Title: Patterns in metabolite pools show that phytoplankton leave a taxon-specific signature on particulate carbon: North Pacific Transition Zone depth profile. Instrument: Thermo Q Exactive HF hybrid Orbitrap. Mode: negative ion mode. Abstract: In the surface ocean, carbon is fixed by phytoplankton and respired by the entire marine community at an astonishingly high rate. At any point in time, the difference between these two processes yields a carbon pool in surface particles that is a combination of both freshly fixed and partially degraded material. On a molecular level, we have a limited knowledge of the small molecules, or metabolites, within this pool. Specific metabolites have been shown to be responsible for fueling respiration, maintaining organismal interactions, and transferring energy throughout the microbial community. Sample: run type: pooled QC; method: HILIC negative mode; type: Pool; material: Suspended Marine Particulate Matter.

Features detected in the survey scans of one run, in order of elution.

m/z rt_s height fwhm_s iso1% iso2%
61.004 435 1.5e5 5 - -
72.992 437 1.7e5 47 - -
160.911 437 1.4e5 9 - -
203.834 438 1.4e5 18 - -
71.013 438 1.1e5 13 - -
164.035 438 1.6e5 22 - -
129.055 438 1.4e5 23 - -
157.015 438 1.1e5 5 - -
61.010 439 2.2e5 8 - -
60.870 441 4.7e5 4 - -
134.035 441 1.1e5 11 - -
120.056 442 1.4e5 6 - -
130.930 443 2.2e5 10 - -
348.870 443 1.9e5 61 - -
127.896 443 1.3e5 25 - -
169.098 444 4.4e5 25 - -
110.035 444 1.7e5 13 - -
179.075 444 1.4e5 10 - -
338.910 444 9.9e4 22 - -
283.134 445 1.5e5 16 - -
86.024 445 2.0e5 55 - -
162.077 445 1.5e5 13 - -
111.019 445 8.0e4 8 - -
102.055 446 1.3e5 46 - -
60.974 448 1.5e5 9 - -
101.023 448 1.4e5 21 - -
80.916 448 8.7e4 7 - -
117.018 448 8.2e4 4 - -
131.084 449 1.7e5 15 - -
136.051 450 1.3e5 7 - -
214.081 450 1.0e5 8 - -
203.834 452 1.5e5 61 - -
256.237 452 1.2e5 16 - -
160.061 452 9.7e4 7 - -
132.056 453 3.9e5 7 - -
151.062 453 2.7e5 13 - -
120.056 453 1.9e5 6 - -
82.029 453 1.8e5 14 - -
171.066 453 1.5e5 18 - -
184.109 453 1.2e5 22 - -
118.040 453 1.1e5 9 - -
147.029 453 9.6e4 5 - -
61.002 453 4.7e5 6 - -
328.906 453 1.8e5 75 - -
169.849 453 1.1e5 10 - -
132.867 453 7.6e4 4 - -
196.867 454 3.5e5 47 - -
148.043 454 2.2e5 12 - -
135.029 454 1.3e5 22 - -
60.974 455 1.8e5 18 - -
126.997 456 2.2e5 5 - -
140.071 456 1.2e5 30 - -
129.055 456 1.0e5 12 - -
212.835 457 3.1e5 63 - -
61.018 458 3.8e5 10 - -
100.039 458 1.1e5 31 - -
61.027 459 4.0e5 7 - -
272.973 461 2.0e5 7 - -
112.985 461 9.9e4 7 - -
336.080 462 4.2e5 10 - -
61.027 462 3.9e5 33 - -
60.975 462 1.6e5 8 - -
157.050 462 2.1e5 21 - -
314.036 462 1.6e5 6 - -
79.956 463 2.8e5 46 - -
106.980 463 2.3e5 11 - -
173.045 463 1.2e5 6 - -
61.005 465 2.2e5 7 - -
64.000 465 1.9e5 6 - -
165.040 465 9.3e4 6 - -
82.029 466 4.3e5 6 - -
92.024 466 3.4e5 7 - -
98.024 466 1.6e5 7 - -
135.029 467 1.3e5 6 - -
101.023 467 1.2e5 9 - -
216.831 468 1.5e5 55 - -
60.957 470 3.9e5 26 - -
61.017 472 4.9e5 10 - -
152.038 472 1.3e5 11 - -
138.019 474 1.8e5 10 - -
61.004 474 2.3e5 6 - -
109.005 475 1.6e5 8 - -
60.975 476 2.1e5 11 - -
171.067 476 1.2e5 10 - -
151.039 476 1.0e5 11 - -
203.082 477 2.7e5 14 - -
167.054 478 1.1e5 9 - -
125.899 479 3.0e5 68 - -
60.948 480 4.5e5 47 - -
82.029 480 2.9e5 4 - -
82.040 480 2.8e5 3 - -
81.045 480 2.5e5 12 - -
124.051 480 2.2e5 21 - -
123.055 480 2.2e5 11 - -
145.051 480 1.8e5 11 - -
157.051 480 1.4e5 19 - -
135.029 481 1.8e5 13 - -
126.997 482 4.5e5 10 - -
314.036 482 1.1e5 9 - -
61.018 484 4.7e5 10 - -
173.045 484 1.4e5 6 - -
154.050 485 1.8e5 18 - -
346.873 486 2.5e5 25 - -
88.003 487 1.2e5 5 - -
199.170 487 1.1e5 7 - -
60.957 488 3.6e5 30 - -
61.004 489 2.4e5 6 - -
227.575 489 2.1e5 9 - -
61.027 490 4.4e5 27 - -
348.870 491 2.6e5 30 - -
129.055 492 1.3e5 25 - -
205.832 493 1.7e5 56 - -
345.132 493 1.3e5 11 - -
147.029 493 1.2e5 27 - -
116.928 494 1.1e5 6 - -
242.079 494 2.1e5 10 - -
129.091 494 1.7e5 24 - -
61.027 495 2.6e5 11 - -
107.933 496 2.5e5 75 - -
61.036 497 3.2e5 45 - -
95.979 497 1.5e5 12 - -
61.010 498 1.9e5 4 - -
61.009 499 2.0e5 32 - -
239.140 499 1.5e5 17 - -
102.055 499 1.2e5 6 - -
194.868 500 3.7e5 87 - -
60.974 500 1.8e5 14 - -
140.071 500 1.5e5 27 - -
72.992 500 1.4e5 21 - -
64.000 500 1.3e5 7 - -
421.169 500 1.2e5 9 - -
562.875 501 1.2e5 18 - -
135.029 502 1.9e5 16 - -
250.037 503 1.7e5 18 - -
417.839 503 1.3e5 26 - -
60.957 503 3.5e5 12 - -
68.013 503 1.9e5 4 - -
150.067 503 1.7e5 6 - -
148.051 503 1.6e5 4 - -
110.035 503 1.5e5 5 - -
98.024 503 1.4e5 4 - -
132.056 504 4.5e5 5 - -
91.029 504 4.4e5 5 - -
82.029 504 2.9e5 5 - -
105.045 504 1.3e5 7 - -
361.131 505 1.7e5 10 - -
173.045 505 1.0e5 14 - -
103.998 506 1.6e5 50 - -
101.023 507 1.7e5 56 - -
172.024 507 1.4e5 6 - -
80.011 507 1.2e5 5 - -
355.099 508 1.3e5 19 - -
106.980 508 1.2e5 7 - -
256.086 509 2.8e5 77 - -
61.005 510 2.1e5 13 - -
61.010 510 1.6e5 13 - -
91.039 510 1.4e5 20 - -
82.040 511 4.3e5 8 - -
61.018 511 2.9e5 10 - -
124.051 511 2.6e5 29 - -
134.035 511 2.3e5 12 - -
81.045 511 2.2e5 12 - -
97.040 511 1.8e5 9 - -
175.062 511 1.8e5 9 - -
157.051 511 1.7e5 20 - -
159.067 511 1.2e5 10 - -
139.016 511 1.0e5 5 - -
268.740 512 2.3e5 21 - -
95.979 512 1.3e5 12 - -
266.741 512 1.8e5 19 - -
102.055 512 1.1e5 9 - -
290.007 515 4.8e5 55 - -
260.781 515 4.6e5 9 - -
256.785 515 3.8e5 10 - -
227.574 515 2.5e5 29 - -
205.867 515 1.5e5 4 - -
61.027 516 3.7e5 4 - -
116.071 516 2.9e5 16 - -
313.696 516 2.5e5 9 - -
226.054 516 1.1e5 6 - -
100.960 517 1.6e5 45 - -
252.884 517 1.4e5 11 - -
157.015 517 1.4e5 25 - -
311.698 518 2.6e5 12 - -
315.694 519 1.3e5 8 - -
158.844 520 4.8e5 17 - -
61.004 520 2.0e5 4 - -
296.689 520 2.0e5 7 - -
219.898 520 1.8e5 7 - -
138.019 520 1.4e5 41 - -
221.896 521 4.2e5 13 - -
223.894 521 2.0e5 42 - -
61.027 522 3.6e5 26 - -
61.010 522 1.8e5 15 - -
129.091 522 1.4e5 4 - -
307.678 523 3.7e5 14 - -
162.840 523 3.7e5 38 - -
138.022 523 2.2e5 18 - -
373.773 523 1.4e5 5 - -
178.893 524 1.3e5 5 - -
124.121 526 1.2e5 10 - -
141.066 526 1.0e5 6 - -
171.067 527 1.6e5 7 - -
115.039 529 2.0e5 66 - -
92.024 529 1.9e5 9 - -
141.922 530 3.0e5 25 - -
274.823 531 1.3e5 7 - -
60.980 531 2.6e5 42 - -
60.974 531 2.1e5 9 - -
80.877 532 1.7e5 5 - -
129.091 532 1.5e5 13 - -
227.571 533 2.6e5 94 - -
177.869 534 4.5e5 19 - -
80.902 534 2.1e5 19 - -
94.913 535 2.0e5 37 - -
92.024 536 3.2e5 5 - -
123.056 536 3.0e5 18 - -
96.911 536 2.6e5 17 - -
95.979 536 1.2e5 43 - -
152.995 538 3.9e5 13 - -
175.871 539 2.1e5 24 - -
78.738 539 1.2e5 9 - -
78.931 540 1.7e5 24 - -
85.028 540 1.5e5 45 - -
179.867 541 1.9e5 27 - -
143.920 541 2.8e5 23 - -
80.929 541 1.7e5 25 - -
153.066 542 2.5e5 13 - -
178.844 542 1.9e5 44 - -
101.035 542 1.7e5 19 - -
61.008 543 2.4e5 9 - -
144.921 543 1.5e5 21 - -
88.003 543 1.3e5 8 - -
101.060 544 3.4e5 25 - -
60.974 544 2.3e5 5 - -
298.687 544 1.3e5 14 - -
314.918 544 1.2e5 5 - -
109.005 544 8.6e4 5 - -
114.055 545 2.1e5 14 - -
116.071 545 1.7e5 12 - -
171.139 545 1.5e5 49 - -
61.027 546 3.2e5 13 - -
139.016 547 4.7e5 9 - -
219.898 547 2.1e5 17 - -
296.689 547 1.2e5 15 - -
178.893 549 1.5e5 6 - -
196.065 549 1.5e5 14 - -
221.896 550 3.7e5 14 - -
61.037 550 1.5e5 11 - -
226.054 551 1.0e5 7 - -
180.842 551 2.3e5 44 - -
140.071 551 1.7e5 8 - -
313.697 552 3.1e5 12 - -
60.957 552 3.1e5 17 - -
393.913 552 1.9e5 5 - -
86.024 552 1.2e5 8 - -
252.884 552 1.0e5 10 - -
394.818 553 3.4e5 17 - -
311.698 553 3.2e5 13 - -
61.009 553 1.9e5 14 - -
101.023 553 1.8e5 10 - -
88.003 554 1.2e5 16 - -
128.034 554 1.0e5 14 - -
120.056 555 1.7e5 7 - -
129.091 555 1.7e5 15 - -
64.000 555 1.3e5 7 - -
260.781 556 3.8e5 13 - -
256.785 556 3.5e5 13 - -
61.027 556 3.3e5 31 - -
82.029 556 2.3e5 8 - -
148.051 556 1.4e5 8 - -
151.025 556 1.4e5 8 - -
315.695 556 1.1e5 6 - -
60.974 557 2.6e5 15 - -
254.883 558 1.4e5 22 - -
138.019 558 1.1e5 8 - -
103.998 559 1.4e5 15 - -
101.035 559 1.2e5 34 - -
266.741 560 2.5e5 5 - -
80.011 560 1.0e5 12 - -
268.740 561 2.0e5 30 - -
269.961 561 1.4e5 5 - -
123.055 561 1.9e5 20 - -
377.143 561 1.2e5 10 - -
167.054 561 1.0e5 6 - -
267.963 561 9.6e4 6 - -
214.833 562 3.1e5 9 - -
60.957 562 3.0e5 22 - -
90.970 562 2.9e5 40 - -
212.835 562 2.7e5 8 - -
267.749 562 1.7e5 8 - -
216.830 562 1.3e5 10 - -
259.732 563 4.7e5 6 - -
257.734 563 4.7e5 8 - -
261.730 563 2.1e5 8 - -
255.736 563 1.6e5 9 - -
206.047 563 1.1e5 9 - -
147.029 564 1.2e5 23 - -
121.029 565 3.5e5 38 - -
98.024 565 1.2e5 20 - -
221.801 566 1.5e5 11 - -
270.738 566 1.0e5 12 - -
91.029 567 4.2e5 13 - -
145.051 567 3.8e5 12 - -
226.761 567 2.7e5 4 - -
223.798 567 2.4e5 9 - -
225.796 567 2.3e5 5 - -
134.035 567 2.2e5 13 - -
120.056 567 2.0e5 10 - -
136.051 567 2.0e5 10 - -
163.062 567 2.0e5 10 - -
350.868 567 1.8e5 5 - -
81.045 567 1.7e5 21 - -
186.078 567 1.6e5 9 - -
107.024 567 1.6e5 11 - -
130.040 567 1.5e5 10 - -
129.091 567 1.2e5 34 - -
129.055 567 9.0e4 38 - -
127.896 568 2.7e5 16 - -
211.786 568 2.6e5 9 - -
82.040 568 2.3e5 9 - -
86.024 568 2.1e5 13 - -
227.574 568 1.9e5 19 - -
94.913 568 1.4e5 10 - -
110.035 568 1.3e5 7 - -
114.055 568 9.6e4 5 - -
215.782 569 4.1e5 7 - -
61.009 569 1.8e5 15 - -
60.978 570 1.6e5 20 - -
182.810 570 9.5e4 10 - -
121.051 570 1.9e5 4 - -
157.050 570 1.6e5 33 - -
118.040 570 1.6e5 7 - -
100.960 570 1.3e5 7 - -
217.779 570 1.3e5 6 - -
213.073 570 1.1e5 20 - -
89.023 571 2.0e5 29 - -
138.019 571 1.6e5 8 - -
173.828 571 1.5e5 22 - -
165.040 572 1.1e5 22 - -
61.002 573 4.1e5 9 - -
260.981 573 3.7e5 9 - -
258.983 573 3.7e5 9 - -
165.019 573 2.9e5 22 - -
103.998 573 1.6e5 14 - -
91.039 574 1.2e5 30 - -
160.842 574 1.1e5 13 - -
116.934 575 4.0e5 58 - -
60.974 575 1.7e5 20 - -
61.009 576 1.9e5 22 - -
140.071 576 1.5e5 16 - -
180.826 576 1.4e5 16 - -
256.060 576 1.2e5 11 - -
128.035 576 8.9e4 31 - -
83.024 577 4.8e5 7 - -
170.996 577 2.9e5 21 - -
304.017 577 1.6e5 33 - -
185.022 577 1.5e5 10 - -
136.891 577 9.3e4 7 - -
136.051 578 1.1e5 5 - -
173.045 578 9.5e4 25 - -
111.019 578 9.1e4 5 - -
138.875 579 3.6e5 15 - -
417.181 579 1.0e5 26 - -
92.024 579 2.3e5 7 - -
68.013 579 1.9e5 5 - -
163.062 579 1.0e5 17 - -
107.024 579 9.5e4 6 - -
169.098 580 2.0e5 20 - -
61.036 580 1.6e5 7 - -
134.035 580 1.4e5 17 - -
457.146 580 9.6e4 9 - -
86.024 580 8.3e4 18 - -
136.877 581 2.5e5 17 - -
162.842 581 1.1e5 26 - -
179.056 581 8.4e4 11 - -
306.014 582 1.5e5 18 - -
244.083 583 3.9e5 13 - -
60.979 583 1.3e5 9 - -
249.971 583 8.6e4 8 - -
60.870 584 4.0e5 7 - -
164.839 584 1.0e5 13 - -
132.945 584 1.0e5 14 - -
74.961 584 9.5e4 19 - -
249.058 584 9.4e4 28 - -
108.937 584 7.2e4 8 - -
213.073 584 7.0e4 22 - -
130.957 585 1.1e5 12 - -
117.018 585 7.4e4 11 - -
61.002 586 4.1e5 8 - -
96.921 586 1.6e5 33 - -
130.040 586 1.3e5 8 - -
289.070 586 7.1e4 10 - -
202.041 587 1.4e5 7 - -
110.035 587 9.2e4 10 - -
124.990 587 7.7e4 6 - -
147.067 587 7.1e4 9 - -
208.934 588 2.7e5 19 - -
135.029 588 1.0e5 22 - -
204.986 588 9.9e4 11 - -
